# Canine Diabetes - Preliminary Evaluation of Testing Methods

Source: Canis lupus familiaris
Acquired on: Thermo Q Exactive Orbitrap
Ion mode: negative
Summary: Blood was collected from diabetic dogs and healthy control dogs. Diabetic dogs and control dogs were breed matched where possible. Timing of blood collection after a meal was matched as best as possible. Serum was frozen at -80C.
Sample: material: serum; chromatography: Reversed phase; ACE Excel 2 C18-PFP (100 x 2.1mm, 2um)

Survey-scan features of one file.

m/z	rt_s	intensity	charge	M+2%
808.3959	43	3.8e5	-	-
622.5426	43	3.7e5	-	-
520.6048	43	3.6e5	-	-
580.5607	43	3.5e5	-	-
516.6103	43	3.3e5	-	-
462.6457	43	3.3e5	-	-
616.5530	43	3.3e5	-	-
800.4101	43	3.1e5	-	-
814.3921	43	3.0e5	-	-
190.0384	43	2.6e5	-	-
648.5271	43	2.5e5	-	-
132.8678	43	2.0e5	-	-
310.7533	43	1.9e5	-	-
734.4666	43	1.9e5	-	-
591.5687	43	1.9e5	-	-
589.5707	43	1.9e5	-	-
398.6946	43	1.9e5	-	-
634.5235	43	1.9e5	-	-
568.5797	43	1.8e5	-	-
522.6014	43	1.8e5	-	-
628.5336	43	1.8e5	-	-
134.8652	43	1.7e5	-	-
656.5151	43	1.7e5	-	-
510.6237	43	8.2e4	-	-
164.8362	43	5.8e5	-	-
344.7308	43	5.7e5	-	-
498.6381	43	5.4e5	-	-
402.6892	43	5.1e5	-	-
176.0098	43	4.9e5	-	-
390.7090	43	4.5e5	-	-
332.7507	43	4.1e5	-	-
400.6923	43	4.1e5	-	-
312.7500	43	3.9e5	-	-
624.7381	43	3.6e5	-	-
228.8134	43	3.5e5	-	-
272.9916	43	3.2e5	-	-
198.8307	43	3.2e5	-	-
508.6234	43	3.1e5	-	-
314.7483	43	3.1e5	-	-
404.6861	43	2.9e5	-	-
622.7418	43	2.9e5	-	-
269.9796	43	2.5e5	-	-
346.7278	43	2.3e5	-	-
456.6537	43	2.2e5	-	-
591.6718	43	2.1e5	-	-
649.6291	43	1.9e5	-	-
386.9504	43	1.1e5	-	-
496.8077	43	6.4e5	-	-
434.8544	43	6.3e5	-	-
196.8341	43	6.0e5	-	-
438.8493	43	6.0e5	-	-
473.7559	43	5.4e5	-	-
224.8189	43	4.8e5	-	-
552.7696	43	4.4e5	-	-
492.8132	43	4.3e5	-	-
194.8365	43	4.1e5	-	-
417.7938	43	4.1e5	-	-
413.8003	43	4.0e5	-	-
554.7652	43	3.8e5	-	-
475.7531	43	3.5e5	-	-
170.8548	43	3.5e5	-	-
670.6849	43	3.3e5	-	-
148.9437	43	2.9e5	-	-
610.7271	43	2.8e5	-	-
254.7919	43	2.6e5	-	-
274.9892	43	2.6e5	-	-
446.8801	43	2.5e5	-	-
231.0094	43	2.3e5	-	-
556.7637	43	2.3e5	-	-
550.7720	43	2.0e5	-	-
440.8461	43	2.0e5	-	-
498.8047	43	1.9e5	-	-
316.7449	43	1.1e5	-	-
359.8354	43	6.2e5	-	-
322.9317	43	6.0e5	-	-
376.8961	43	5.5e5	-	-
330.9488	43	5.4e5	-	-
146.0590	43	5.0e5	-	-
332.9472	43	5.0e5	-	-
289.0210	43	4.3e5	-	-
148.0617	43	4.0e5	-	-
380.8900	43	3.8e5	-	-
264.9726	43	3.8e5	-	-
231.0633	43	3.7e5	-	-
384.9537	43	3.6e5	-	-
326.9947	43	3.4e5	-	-
243.9180	43	2.9e5	-	-
174.0168	43	2.3e5	-	-
313.1132	43	2.1e5	-	-
234.9991	43	2.1e5	-	-
233.0235	43	1.5e5	-	-
94.9007	43	9.4e4	-	-
229.0123	43	6.3e5	-	-
211.0790	43	5.4e5	-	-
182.9501	43	4.8e5	-	-
328.9652	43	4.3e5	-	-
301.8768	43	4.0e5	-	-
338.9634	43	3.0e5	-	-
249.9536	43	2.8e5	-	-
225.9154	43	2.4e5	-	-
279.9091	43	2.2e5	-	-
186.9885	43	1.2e5	-	-
185.9592	43	1.2e5	-	-
283.0011	44	4.7e5	-	-
157.0140	44	4.5e5	-	-
79.9566	44	4.2e5	-	-
160.0382	44	3.3e5	-	-
127.0036	44	3.1e5	-	-
245.0569	44	2.9e5	-	-
198.0251	44	2.1e5	-	-
400.9718	44	1.5e5	-	-
183.0070	44	5.6e5	-	-
343.0137	44	4.9e5	-	-
216.6940	44	4.0e5	-	-
99.0084	44	3.9e5	-	-
111.0085	44	2.7e5	-	-
146.9936	44	2.6e5	-	-
398.9750	44	1.5e5	-	-
357.0598	44	1.2e5	-	-
170.9939	44	1.1e5	-	-
130.9986	44	4.8e5	-	-
275.0534	44	3.8e5	-	-
128.0354	44	3.7e5	-	-
219.0146	44	3.4e5	-	-
357.1029	44	1.5e5	-	-
307.1153	44	1.0e5	-	-
105.0190	44	9.0e4	-	-
161.0092	44	5.7e5	-	-
215.3690	44	5.6e5	-	-
142.9984	44	4.4e5	-	-
132.0301	44	4.2e5	-	-
205.0350	44	3.4e5	-	-
393.0807	44	3.3e5	-	-
157.0085	44	2.7e5	-	-
261.0762	44	2.6e5	-	-
204.9998	44	2.1e5	-	-
365.0899	44	4.8e5	-	-
205.0521	44	4.7e5	-	-
226.9862	44	2.9e5	-	-
150.0229	44	2.8e5	-	-
258.0435	44	1.5e5	-	-
196.0145	44	1.4e5	-	-
85.0290	44	1.4e5	-	-
412.0987	44	1.4e5	-	-
307.0239	44	1.3e5	-	-
130.0509	44	1.2e5	-	-
239.0412	45	5.5e5	-	-
237.0250	45	5.3e5	-	-
71.0130	45	5.2e5	-	-
207.0147	45	4.3e5	-	-
100.0163	45	3.2e5	-	-
447.0988	45	1.1e5	-	-
185.0034	45	1.1e5	-	-
256.9662	45	6.3e5	-	-
167.9972	45	6.3e5	-	-
353.0898	45	5.7e5	-	-
547.1683	45	4.8e5	-	-
267.0359	45	4.5e5	-	-
187.0375	45	4.2e5	-	-
251.0407	45	4.0e5	-	-
141.0194	45	3.4e5	-	-
125.9907	45	2.1e5	-	-
449.0292	45	6.1e5	-	-
383.0997	45	5.7e5	-	-
379.0685	45	3.3e5	-	-
381.0847	45	3.0e5	-	-
410.0985	45	2.8e5	-	-
166.0277	45	2.7e5	-	-
554.1581	45	2.6e5	-	-
162.0405	45	2.1e5	-	-
119.0541	45	1.1e5	-	-
240.0329	45	4.1e5	-	-
403.0818	45	3.5e5	-	-
313.0413	45	2.9e5	-	-
164.0281	45	2.5e5	-	-
182.8247	45	2.4e5	-	-
84.9507	45	2.3e5	-	-
263.0174	45	1.2e5	-	-
162.0480	45	9.8e4	-	-
204.0565	45	9.1e4	-	-
262.9852	45	5.7e5	-	-
447.0309	45	5.6e5	-	-
152.9957	45	4.9e5	-	-
457.1009	45	3.7e5	-	-
81.9778	45	2.6e5	-	-
409.0799	45	2.1e5	-	-
146.8667	45	1.9e5	-	-
110.9756	45	1.9e5	-	-
306.0996	45	1.1e5	-	-
156.8953	46	4.4e5	-	-
301.0030	46	3.5e5	-	-
448.0335	46	2.7e5	-	-
168.9812	46	2.1e5	-	-
352.0939	46	1.6e5	-	-
275.0220	46	5.3e5	-	-
206.0017	46	2.8e5	-	-
293.0318	46	2.1e5	-	-
274.0247	46	1.9e5	-	-
299.0700	46	1.8e5	-	-
321.0427	46	1.8e5	-	-
262.0734	46	1.5e5	-	-
465.0863	46	9.3e4	-	-
177.0021	46	3.3e5	-	-
140.9862	46	2.4e5	-	-
352.0278	46	1.9e5	-	-
249.0418	46	1.5e5	-	-
157.0272	46	7.5e4	-	-
297.0736	46	5.0e5	-	-
303.0020	46	3.6e5	-	-
256.0595	46	3.4e5	-	-
167.0126	46	2.4e5	-	-
213.0539	46	2.2e5	-	-
288.0528	46	2.1e5	-	-
302.0063	46	1.9e5	-	-
252.0659	46	1.8e5	-	-
247.0259	46	1.8e5	-	-
300.0081	46	1.6e5	-	-
225.9862	46	1.6e5	-	-
201.9735	46	1.6e5	-	-
321.0629	46	1.5e5	-	-
503.1426	46	1.3e5	-	-
344.1016	46	6.3e5	-	-
307.0474	46	2.6e5	-	-
94.9804	46	2.6e5	-	-
187.0190	46	2.4e5	-	-
114.9843	46	2.2e5	-	-
203.9833	46	1.9e5	-	-
307.1150	46	1.8e5	-	-
222.7650	46	1.6e5	-	-
245.0782	46	1.5e5	-	-
343.0893	46	1.4e5	-	-
83.9748	46	1.1e5	-	-
166.0344	46	4.9e5	-	-
393.1195	46	3.5e5	-	-
309.0635	46	2.2e5	-	-
171.0412	46	1.9e5	-	-
157.0617	46	1.8e5	-	-
275.0919	46	1.7e5	-	-
244.0272	46	1.6e5	-	-
159.0774	46	1.5e5	-	-
335.0232	46	1.4e5	-	-
178.0293	46	1.1e5	-	-
339.0739	46	1.1e5	-	-
489.1499	46	1.1e5	-	-
114.9260	46	1.0e5	-	-
170.9968	46	9.9e4	-	-
224.7620	46	9.2e4	-	-
173.0678	46	8.9e4	-	-
204.0041	47	6.0e5	-	-
179.0197	47	5.2e5	-	-
221.9972	47	5.0e5	-	-
235.0627	47	4.4e5	-	-
175.0851	47	3.7e5	-	-
166.0179	47	3.3e5	-	-
218.0781	47	3.0e5	-	-
293.0686	47	2.7e5	-	-
170.9120	47	1.3e5	-	-
175.0473	47	1.3e5	-	-
259.9245	47	1.3e5	-	-
279.9556	47	1.1e5	-	-
338.0202	47	9.9e4	-	-
185.0220	47	6.1e5	-	-
315.0929	47	6.1e5	-	-
349.0934	47	5.7e5	-	-
292.0029	47	5.1e5	-	-
71.0131	47	4.4e5	-	-
349.1839	47	4.0e5	-	-
172.0729	47	3.5e5	-	-
116.0353	47	2.9e5	-	-
152.0232	47	2.6e5	-	-
116.0464	47	2.5e5	-	-
223.9945	47	2.1e5	-	-
346.0906	47	2.0e5	-	-
144.8695	47	1.6e5	-	-
303.0516	47	1.5e5	-	-
168.9142	47	1.4e5	-	-
234.0661	47	1.2e5	-	-
347.9641	47	1.1e5	-	-
111.9290	47	1.1e5	-	-
174.9417	47	9.9e4	-	-
280.0310	47	9.7e4	-	-
176.8171	47	9.3e4	-	-
223.9462	47	7.8e4	-	-
257.9281	47	2.9e5	-	-
421.1276	47	2.8e5	-	-
371.1650	47	2.4e5	-	-
429.1242	47	2.2e5	-	-
377.0850	47	2.1e5	-	-
182.0126	47	1.3e5	-	-
397.0471	47	1.3e5	-	-
248.0211	47	1.2e5	-	-
420.1304	47	1.0e5	-	-
290.0285	47	1.0e5	-	-
74.0241	47	9.1e4	-	-
281.9527	47	8.7e4	-	-
336.0223	47	8.5e4	-	-
236.9380	47	8.4e4	-	-
184.8228	47	7.7e4	-	-
272.0661	47	7.5e4	-	-
194.9855	47	4.0e5	-	-
332.0651	47	3.5e5	-	-
193.8155	47	2.4e5	-	-
178.8153	47	1.7e5	-	-
344.0241	47	1.5e5	-	-
283.9882	47	1.1e5	-	-
198.8398	47	9.5e4	-	-
335.9534	47	9.3e4	-	-
154.0202	47	8.2e4	-	-
333.9288	47	7.7e4	-	-
72.9925	47	6.4e5	-	-
143.0462	47	5.8e5	-	-
333.9790	47	5.0e5	-	-
269.0631	47	3.5e5	-	-
190.8961	47	3.3e5	-	-
259.0121	47	2.4e5	-	-
241.7578	47	1.9e5	-	-
370.0979	47	1.3e5	-	-
371.1125	47	1.3e5	1	-
158.8468	47	1.3e5	-	-
310.1255	47	1.3e5	-	-
243.7549	47	1.1e5	-	-
184.9470	47	1.0e5	-	-
294.0370	47	8.9e4	-	-
164.8359	48	5.0e5	-	-
247.0069	48	2.9e5	-	-
311.9466	48	2.7e5	-	-
74.9613	48	1.6e5	-	-
204.9052	48	1.4e5	-	-
311.0737	48	1.2e5	-	-
206.7891	48	1.0e5	-	-
310.9278	48	8.9e4	-	-
294.0173	48	8.6e4	-	-
196.9105	48	8.3e4	-	-
125.0244	48	7.9e4	-	-
266.9811	48	6.3e5	1	-
148.9437	48	5.6e5	-	-
201.8020	48	5.5e5	-	-
225.0252	48	5.4e5	1	-
333.0590	48	4.1e5	1	33
271.0672	48	3.2e5	-	-
304.0782	48	1.5e5	-	-
196.8426	48	1.3e5	-	-
239.7602	48	1.2e5	-	-
196.0284	48	1.2e5	-	-
258.9236	48	1.2e5	-	-
111.0198	48	1.1e5	-	-
366.0570	48	1.0e5	-	-
237.0840	48	9.8e4	-	-
313.0232	48	9.4e4	-	-
260.1253	48	9.2e4	-	-
206.9023	48	8.9e4	-	-
324.0940	48	8.8e4	-	-
111.9471	48	7.3e4	-	-
120.9092	48	7.1e4	-	-
238.9606	48	6.0e5	-	-
236.9619	48	5.4e5	-	-
188.0315	48	3.2e5	-	-
88.9649	48	1.8e5	-	-
250.9714	48	1.7e5	-	-
332.1323	48	1.4e5	-	-
253.0495	48	1.2e5	-	-
154.9282	48	1.1e5	-	-
118.9112	48	1.0e5	-	-
194.0100	48	1.0e5	-	-
250.0568	48	1.0e5	-	-
134.0126	48	1.0e5	-	-
252.9690	48	1.0e5	-	-
196.8111	48	9.4e4	-	-
148.0252	48	8.7e4	-	-
132.9465	48	8.4e4	-	-
120.0125	48	7.9e4	-	-
166.0287	48	4.3e5	-	-
293.0746	48	2.1e5	-	-
102.0557	48	1.7e5	-	-
351.0573	48	1.6e5	-	-
212.0330	48	1.4e5	-	-
368.0513	48	1.3e5	-	-
307.0784	48	1.2e5	-	-
215.9807	48	1.2e5	-	-
485.1301	48	1.2e5	-	-
274.9506	48	9.5e4	-	-
202.9690	48	8.7e4	-	-
121.9440	48	8.7e4	-	-
308.9305	48	7.5e4	-	-
140.0100	48	3.4e5	-	-
154.9189	48	2.5e5	-	-
156.0293	48	2.5e5	-	-
119.9471	48	2.3e5	-	-
487.1274	48	1.0e5	-	-
255.0162	48	9.8e4	-	-
312.0906	48	8.9e4	-	-
370.0480	48	8.6e4	-	-
468.1356	48	8.3e4	-	-
159.0043	48	7.5e4	-	-
155.0213	49	2.0e5	-	-
112.0153	49	1.8e5	-	-
89.0096	49	1.7e5	-	-
398.0935	49	1.6e5	-	-
216.9925	49	1.5e5	-	-
702.2936	49	1.2e5	-	-
